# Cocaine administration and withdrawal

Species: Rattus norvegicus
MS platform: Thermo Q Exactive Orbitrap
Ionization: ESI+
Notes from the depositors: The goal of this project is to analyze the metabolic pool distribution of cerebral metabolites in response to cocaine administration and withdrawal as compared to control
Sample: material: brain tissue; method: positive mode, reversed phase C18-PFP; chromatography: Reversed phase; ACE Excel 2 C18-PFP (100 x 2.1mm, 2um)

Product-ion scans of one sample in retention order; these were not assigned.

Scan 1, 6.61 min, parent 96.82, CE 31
• '55.20': 3
• '69.20': 7
• '78.08': 2
• '79.00': 100
• '96.93': 3

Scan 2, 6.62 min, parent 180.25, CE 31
• '132.30': 7
• '133.15': 68
• '134.14': 100
• '135.19': 24
• '145.01': 3
• '148.01': 3
• '150.99': 11
• '152.04': 18
• '153.18': 3
• '161.04': 7
• '162.08': 16
• '163.05': 41

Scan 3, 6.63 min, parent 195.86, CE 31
• '163.98': 100

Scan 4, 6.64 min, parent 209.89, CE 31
• '139.04': 6
• '163.05': 10
• '164.07': 6
• '167.11': 6
• '177.92': 100
• '179.97': 2
• '182.02': 3
• '190.99': 4
• '192.07': 4

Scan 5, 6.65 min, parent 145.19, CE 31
• '85.10': 40
• '86.22': 3
• '99.04': 25
• '127.04': 100

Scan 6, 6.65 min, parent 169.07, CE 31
• '107.13': 7
• '109.12': 6
• '122.43': 4
• '123.15': 15
• '124.16': 2
• '125.15': 3
• '126.20': 3
• '136.98': 17
• '140.11': 5
• '141.09': 50
• '148.97': 3
• '150.32': 19
• '151.11': 100
• '152.07': 6

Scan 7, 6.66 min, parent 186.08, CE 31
• '95.02': 8
• '110.05': 88
• '111.23': 10
• '120.01': 9
• '123.20': 26
• '126.14': 10
• '139.10': 20
• '140.17': 17
• '143.13': 13
• '151.17': 12
• '153.14': 9
• '154.00': 19
• '157.09': 23
• '158.16': 10
• '167.08': 100
• '168.23': 72
• '169.07': 82
• '170.08': 77

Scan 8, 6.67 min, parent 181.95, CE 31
• '133.16': 49
• '134.14': 100
• '135.13': 41
• '136.07': 6
• '148.98': 58
• '149.98': 7
• '153.12': 3
• '154.08': 11
• '162.03': 3
• '163.11': 7
• '164.11': 8

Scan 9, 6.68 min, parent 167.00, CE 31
• '105.10': 7
• '107.17': 9
• '109.17': 4
• '120.10': 71
• '121.10': 58
• '123.13': 16
• '124.06': 7
• '125.16': 7
• '132.09': 5
• '134.08': 19
• '135.03': 100
• '136.13': 5
• '137.18': 5
• '138.12': 20
• '139.11': 25
• '148.29': 24
• '149.07': 64
• '150.15': 6

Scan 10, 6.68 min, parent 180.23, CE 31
• '132.31': 7
• '133.15': 70
• '134.15': 100
• '135.12': 21
• '137.14': 2
• '138.15': 3
• '145.14': 3
• '148.07': 4
• '150.16': 2
• '151.00': 20
• '152.09': 21
• '153.21': 4
• '161.16': 11
• '162.06': 25
• '163.05': 65
• '165.12': 2

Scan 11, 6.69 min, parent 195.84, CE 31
• '163.91': 100
• '178.07': 2

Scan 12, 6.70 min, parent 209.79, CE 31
• '139.15': 11
• '163.01': 20
• '164.07': 8
• '167.19': 9
• '177.96': 100
• '180.06': 3
• '181.11': 3
• '182.09': 3
• '191.09': 5
• '192.05': 6

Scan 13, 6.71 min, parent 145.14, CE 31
• '85.11': 52
• '86.18': 3
• '98.16': 2
• '99.09': 23
• '103.15': 3
• '127.03': 100

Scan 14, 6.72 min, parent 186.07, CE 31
• '104.01': 10
• '110.12': 86
• '111.12': 11
• '120.09': 12
• '123.21': 18
• '139.18': 18
• '140.13': 12
• '142.57': 10
• '143.17': 10
• '149.15': 10
• '151.06': 12
• '153.09': 12
• '154.00': 11
• '157.10': 22
• '167.07': 100
• '168.17': 52
• '169.04': 77
• '169.98': 84

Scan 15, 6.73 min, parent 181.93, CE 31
• '133.13': 45
• '134.14': 100
• '135.14': 38
• '136.12': 5
• '148.97': 54
• '150.05': 6
• '153.08': 4
• '154.16': 10
• '162.09': 4
• '163.09': 8
• '164.09': 8

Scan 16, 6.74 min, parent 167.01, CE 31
• '95.13': 4
• '105.19': 11
• '106.98': 17
• '109.22': 4
• '111.21': 5
• '120.09': 92
• '121.19': 82
• '123.04': 22
• '124.18': 11
• '125.16': 14
• '134.09': 19
• '135.01': 97
• '136.02': 6
• '138.09': 26
• '139.13': 40
• '148.20': 28
• '149.05': 100
• '150.11': 10

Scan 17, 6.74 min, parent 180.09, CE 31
• '105.09': 3
• '112.10': 3
• '123.17': 3
• '132.23': 11
• '133.08': 92
• '134.12': 100
• '135.20': 24
• '137.19': 3
• '144.25': 3
• '145.29': 4
• '146.90': 14
• '147.99': 7
• '150.02': 3
• '151.00': 61
• '152.08': 31
• '161.04': 13
• '162.12': 42
• '163.07': 72

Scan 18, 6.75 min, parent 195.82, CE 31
• '163.97': 100
• '177.05': 4
• '178.04': 4

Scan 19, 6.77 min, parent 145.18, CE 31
• '85.12': 50
• '86.14': 4
• '99.09': 22
• '103.14': 3
• '127.03': 100
• '128.07': 2

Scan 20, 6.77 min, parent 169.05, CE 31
• '107.14': 8
• '109.17': 7
• '122.13': 3
• '123.15': 16
• '124.14': 2
• '125.26': 2
• '137.09': 7
• '140.16': 5
• '141.12': 42
• '149.00': 2
• '150.25': 13
• '151.08': 100
• '152.06': 7

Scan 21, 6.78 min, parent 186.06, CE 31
• '95.14': 10
• '104.03': 10
• '110.11': 76
• '111.24': 7
• '120.01': 14
• '123.20': 14
• '126.17': 7
• '139.10': 20
• '140.14': 11
• '143.06': 17
• '149.12': 9
• '151.05': 11
• '153.97': 8
• '157.10': 19
• '167.07': 88
• '168.16': 55
• '169.06': 71
• '170.03': 100

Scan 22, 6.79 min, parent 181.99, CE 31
• '133.15': 49
• '134.15': 100
• '135.13': 47
• '136.18': 5
• '148.99': 18
• '150.07': 5
• '153.11': 4
• '154.17': 9
• '161.06': 2
• '162.10': 3
• '163.09': 9
• '164.04': 12
• '165.10': 3

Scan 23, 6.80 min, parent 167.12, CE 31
• '105.14': 11
• '107.19': 12
• '109.20': 7
• '120.19': 95
• '121.09': 89
• '122.15': 6
• '123.08': 18
• '124.13': 10
• '125.11': 11
• '134.26': 9
• '134.98': 55
• '137.15': 6
• '138.11': 20
• '139.11': 42
• '140.06': 6
• '148.02': 18
• '149.06': 100
• '150.12': 20

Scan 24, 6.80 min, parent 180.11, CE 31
• '105.14': 4
• '112.12': 3
• '121.21': 3
• '123.18': 3
• '132.18': 9
• '133.12': 81
• '134.15': 82
• '135.12': 18
• '138.15': 3
• '145.07': 8
• '147.03': 10
• '148.06': 4
• '150.96': 57
• '152.06': 42
• '153.14': 3
• '161.08': 12
• '162.06': 50
• '163.07': 100

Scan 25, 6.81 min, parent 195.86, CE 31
• '149.05': 2
• '151.08': 2
• '163.11': 10
• '164.00': 100
• '168.17': 2
• '177.05': 5
• '178.00': 7
• '179.08': 3

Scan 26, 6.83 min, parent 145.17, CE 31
• '85.12': 59
• '86.18': 4
• '98.09': 2
• '99.08': 25
• '102.05': 2
• '103.17': 3
• '127.02': 100
• '128.03': 2

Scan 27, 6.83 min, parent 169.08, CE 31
• '107.25': 8
• '109.21': 7
• '122.19': 2
• '123.15': 15
• '125.11': 2
• '126.09': 3
• '127.08': 2
• '137.01': 4
• '140.23': 5
• '141.13': 38
• '150.17': 14
• '151.09': 100
• '152.16': 7

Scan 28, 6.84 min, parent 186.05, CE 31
• '77.12': 8
• '95.00': 8
• '104.13': 11
• '110.06': 58
• '111.05': 6
• '120.06': 14
• '123.14': 12
• '139.09': 18
• '140.11': 8
• '143.10': 15
• '149.15': 6
• '151.14': 12
• '153.14': 6
• '157.12': 19
• '167.07': 80
• '168.18': 46
• '169.09': 69
• '170.07': 100

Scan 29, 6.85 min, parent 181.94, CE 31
• '133.17': 46
• '134.15': 100
• '135.13': 40
• '136.12': 6
• '148.97': 19
• '150.03': 3
• '153.05': 5
• '154.08': 9
• '162.02': 2
• '163.13': 9
• '164.05': 13

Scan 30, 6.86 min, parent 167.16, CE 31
• '105.12': 9
• '107.21': 11
• '109.18': 6
• '111.18': 6
• '120.10': 91
• '121.11': 100
• '122.21': 7
• '123.17': 15
• '124.10': 11
• '125.16': 11
• '131.16': 4
• '134.95': 27
• '138.09': 17
• '139.08': 40
• '140.14': 6
• '147.95': 18
• '149.06': 100
• '150.05': 14
